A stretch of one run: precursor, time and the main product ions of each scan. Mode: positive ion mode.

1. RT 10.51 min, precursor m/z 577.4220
81.036 1
95.051 1
105.037 1
107.056 1
109.072 1
119.056 1
121.073 1
135.052 1
137.106 2
145.075 1
149.035 1
163.053 4
164.056 1
173.075 1
183.095 1
189.068 1
189.142 1
215.086 1
243.124 1
299.187 1
321.171 7
322.176 1
323.187 2
324.190 1
325.203 3
339.184 7
340.186 2
574.440 2
574.517 1
575.409 2
577.421 100

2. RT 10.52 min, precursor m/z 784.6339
147.090 5
259.227 21
260.230 5
276.255 100
277.258 26
294.266 10
328.309 23
329.314 7
394.364 5
406.361 4
424.372 16
574.551 4
586.555 31
587.555 16
588.566 10
604.565 17
605.569 10
766.626 12
767.625 6

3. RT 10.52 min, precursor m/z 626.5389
81.036 1
84.994 6
97.069 1
99.013 7
109.072 1
119.059 2
121.073 2
144.076 2
145.074 2
271.250 1
309.206 6
311.212 2
323.188 3
324.193 2
325.206 2
327.218 11
339.180 2
343.213 5
344.221 1
355.058 2
367.217 2
369.199 2
369.231 5
370.237 2
371.247 2
541.004 3
560.497 1
565.458 7
566.463 2
567.450 2
623.033 18
623.462 12
624.035 5
624.466 9
624.519 11
626.546 100

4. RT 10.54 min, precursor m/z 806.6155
95.054 1
97.071 1
104.075 1
120.939 1
184.050 1
242.195 1
339.181 1
340.222 1
341.302 1
347.245 1
360.203 1
361.150 1
401.290 1
403.245 1
417.273 1
496.323 1
519.366 1
521.315 1
615.501 1
683.503 1
737.591 1
738.584 1
785.611 1
803.623 5
804.465 1
804.602 3
806.615 100

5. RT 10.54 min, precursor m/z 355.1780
153.062 7
181.065 6
223.075 10
251.248 5
353.155 10
355.178 100

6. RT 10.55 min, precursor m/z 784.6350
237.094 7
259.224 10
276.256 100
277.257 15
294.266 8
328.308 7
329.306 5
341.195 5
342.200 4
349.180 6
375.244 14
394.362 7
403.231 5
403.275 5
405.180 5
406.354 4
424.375 12
465.349 5
476.179 6
480.402 5
499.331 6
560.508 5
574.555 6
575.552 5
586.553 26
587.555 17
588.570 13
604.568 21
605.572 7
725.564 7
766.602 6
767.623 11
781.556 20
781.646 7
782.594 22
784.628 17

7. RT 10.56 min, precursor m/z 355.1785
109.033 4
353.164 8
353.202 5
353.287 5
355.178 100

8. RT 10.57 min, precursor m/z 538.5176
252.254 12
264.254 100
265.257 19
282.266 16
536.610 6

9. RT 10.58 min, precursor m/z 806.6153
81.037 2
91.019 1
95.055 2
107.054 1
149.108 2
184.051 1
191.043 1
195.096 2
196.155 2
204.027 1
215.162 1
281.182 1
302.210 1
311.256 1
369.346 1
371.215 2
403.275 2
496.343 1
500.356 1
503.245 1
589.309 2
761.593 1
803.060 1
803.621 16
803.693 2
804.581 5
804.618 6
804.678 4
806.616 100

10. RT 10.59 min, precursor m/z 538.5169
252.253 11
264.254 100
265.258 22
282.265 17
536.608 6

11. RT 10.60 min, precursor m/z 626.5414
84.995 4
95.054 1
99.012 8
135.090 1
144.077 2
191.156 1
239.223 2
295.137 1
297.195 2
307.185 1
309.206 3
311.209 4
323.187 3
325.200 3
343.214 2
344.214 1
369.230 7
370.283 2
371.245 5
415.965 1
541.004 2
559.467 2
560.499 30
561.504 11
563.447 2
565.457 4
566.459 2
567.469 4
606.615 1
623.035 13
623.461 6
624.032 6
624.382 1
624.459 3
624.518 7
626.543 100

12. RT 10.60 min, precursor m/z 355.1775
251.145 5
353.164 13
353.221 8
355.179 100

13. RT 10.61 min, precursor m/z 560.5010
133.076 4
193.103 5
195.073 6
251.113 7
267.253 6
279.204 4
301.198 6
302.269 9
303.182 16
307.152 5
309.233 5
389.189 5
403.315 4
435.345 5
499.428 5
557.456 34
558.457 29
558.521 15
560.502 100

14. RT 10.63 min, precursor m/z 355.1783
183.043 5
223.083 7
295.136 9
297.133 7
353.166 11
355.178 100

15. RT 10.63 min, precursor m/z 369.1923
85.066 8
123.014 7
179.046 6
179.083 5
326.206 6
367.170 8
369.195 100

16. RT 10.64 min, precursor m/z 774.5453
104.076 16
120.937 10
132.075 8
163.985 15
184.052 22
261.095 15
307.293 4
308.290 7
423.353 5
463.214 6
611.531 8
633.525 12
634.518 8
669.485 11
670.493 6
731.500 35
732.503 16
771.558 19
772.578 100
774.543 37

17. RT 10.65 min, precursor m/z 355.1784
353.158 4
355.179 100

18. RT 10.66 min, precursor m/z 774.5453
104.076 12
120.938 14
123.089 4
145.971 7
163.985 24
176.970 4
183.042 8
184.053 30
261.097 15
262.102 5
307.284 8
463.221 8
591.441 6
611.536 7
633.521 19
634.533 6
669.483 11
670.489 10
731.499 36
732.498 23
733.496 5
771.561 32
772.575 100
774.549 39

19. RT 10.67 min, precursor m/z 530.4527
274.200 82
275.204 21
276.216 4
530.452 100

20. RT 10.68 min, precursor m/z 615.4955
109.072 4
137.074 2
149.073 1
157.076 2
174.094 2
187.124 2
193.097 2
223.076 2
257.217 2
289.165 2
297.227 1
341.190 2
357.231 6
359.217 3
360.218 3
363.283 5
377.228 2
598.536 1
612.465 6
612.526 7
613.353 2
613.468 12
615.496 100

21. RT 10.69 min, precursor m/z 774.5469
104.077 19
120.938 12
132.075 11
145.974 5
163.984 19
183.042 8
184.053 22
261.096 10
307.287 8
414.270 5
463.220 13
611.543 6
633.523 16
634.526 5
669.494 10
731.502 33
732.501 17
771.565 26
772.573 100
774.555 44

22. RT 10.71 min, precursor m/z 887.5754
515.240 4
532.243 8
537.240 4
548.235 4
549.245 8
553.250 9
559.229 9
560.239 4
581.241 6
591.260 100
592.264 50
593.267 7
608.269 25
609.272 45
610.275 29
611.282 5
818.612 6
869.563 13
870.575 6
883.731 4
884.706 6
885.557 7
885.655 6
885.721 6
887.566 34

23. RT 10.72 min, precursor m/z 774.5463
104.076 24
120.937 10
132.077 6
163.984 25
183.041 8
184.051 15
203.158 6
261.097 6
307.289 8
308.290 4
445.265 5
463.220 8
591.439 8
592.440 9
611.549 6
633.520 20
634.526 5
669.482 7
670.495 6
731.502 49
732.501 18
771.560 24
771.627 10
772.576 100
774.546 44

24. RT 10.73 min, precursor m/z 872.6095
86.063 2
104.076 26
105.078 2
115.937 1
132.076 10
133.078 2
178.083 2
207.979 2
341.200 1
544.362 5
591.262 9
592.268 5
593.263 3
619.429 1
667.602 1
746.639 1
801.628 1
805.631 1
806.603 2
807.625 1
869.557 11
869.629 4
869.723 2
870.566 7
870.663 3
872.609 100

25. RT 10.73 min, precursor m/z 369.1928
93.035 7
111.054 6
139.010 7
181.059 5
237.092 6
255.103 6
324.353 7
367.179 8
369.194 100

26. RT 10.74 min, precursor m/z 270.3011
85.066 2
102.098 2
121.072 2
148.060 2
156.150 3
170.171 2
184.183 7
186.200 25
187.207 3
204.138 2
226.236 15
227.242 3
254.228 4
270.300 100

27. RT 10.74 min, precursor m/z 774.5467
95.055 6
104.077 15
120.938 9
132.075 9
163.986 23
183.040 10
184.053 20
307.288 11
389.256 5
463.212 8
591.439 9
592.436 7
611.535 5
633.519 16
634.527 7
731.500 34
732.505 16
733.511 4
771.555 23
771.619 16
772.575 100
774.548 33

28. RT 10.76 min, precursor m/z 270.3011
140.098 2
170.975 2
184.191 3
186.201 31
187.204 7
226.236 14
227.241 4
254.234 4
270.301 100

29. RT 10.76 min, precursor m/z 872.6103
86.062 1
104.076 15
105.080 2
117.041 1
127.121 1
129.044 1
132.075 6
178.084 1
181.058 1
207.977 2
224.181 1
295.143 1
381.172 1
466.251 1
513.416 1
533.253 2
544.365 2
545.296 1
591.259 14
592.260 7
593.274 3
616.569 1
685.604 2
686.616 1
731.576 1
739.550 1
803.655 1
856.685 1
868.662 1
869.560 20
869.650 4
869.713 3
870.568 17
870.670 3
870.744 2
872.607 100

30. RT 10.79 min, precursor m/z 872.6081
104.076 19
132.074 8
544.364 3
591.260 21
592.264 13
593.273 5
594.267 2
869.561 40
870.565 31
872.608 100

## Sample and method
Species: Sarcophyton trocheliophorum
MS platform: maXis
This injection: latitude and longitude as deposited: 7.54 N, 134.47 E; material: soft coral tissue, dried; extract: dichloromethane-methanol (1:1); method: C18 reverse phase, ESI positive, maXis
Data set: Sarcophyton coral samples from Palau
